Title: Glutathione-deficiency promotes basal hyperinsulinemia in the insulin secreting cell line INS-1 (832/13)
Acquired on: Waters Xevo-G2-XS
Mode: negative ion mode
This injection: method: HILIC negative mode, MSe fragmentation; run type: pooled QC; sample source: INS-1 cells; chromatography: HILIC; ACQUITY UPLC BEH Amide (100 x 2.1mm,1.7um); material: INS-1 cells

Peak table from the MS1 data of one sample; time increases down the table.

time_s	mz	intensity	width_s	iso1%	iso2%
260	495.959	4.5e3	8	-	-
260	397.983	4.0e3	9	-	-
260	160.061	3.7e3	3	-	-
260	357.107	3.5e3	5	-	-
260	593.938	2.7e3	4	-	-
261	521.995	7.4e4	5	13	26
261	326.041	2.7e4	7	11	-
261	619.972	2.6e4	6	15	35
261	605.955	1.7e4	6	-	-
261	703.933	1.4e4	6	21	55
261	939.826	7.9e3	8	-	-
261	953.840	6.3e3	5	-	-
261	607.955	6.3e3	5	-	-
261	955.840	4.4e3	7	-	-
261	742.743	4.0e3	10	-	-
261	644.766	3.2e3	11	-	-
261	1053.815	3.2e3	4	-	-
261	560.803	2.8e3	10	-	-
261	382.963	2.5e3	10	-	-
262	854.737	2.7e4	9	17	70
262	717.952	1.8e4	6	-	-
262	756.758	1.5e4	9	-	-
262	658.780	1.2e4	9	-	-
262	574.817	9.3e3	9	-	-
262	758.757	9.2e3	9	-	-
262	719.950	8.7e3	6	-	-
262	310.898	8.6e3	7	-	-
262	494.955	7.4e3	8	-	-
262	396.979	7.2e3	10	-	-
262	858.732	7.1e3	9	-	-
262	815.929	6.7e3	7	-	-
262	938.701	6.5e3	8	-	-
262	660.778	6.1e3	9	-	-
262	801.912	5.8e3	6	-	-
262	1036.683	5.2e3	10	-	-
262	842.722	5.1e3	10	-	-
262	817.927	4.6e3	6	-	-
262	803.911	3.6e3	5	-	-
262	132.945	3.6e3	10	-	-
262	480.940	3.2e3	9	-	-
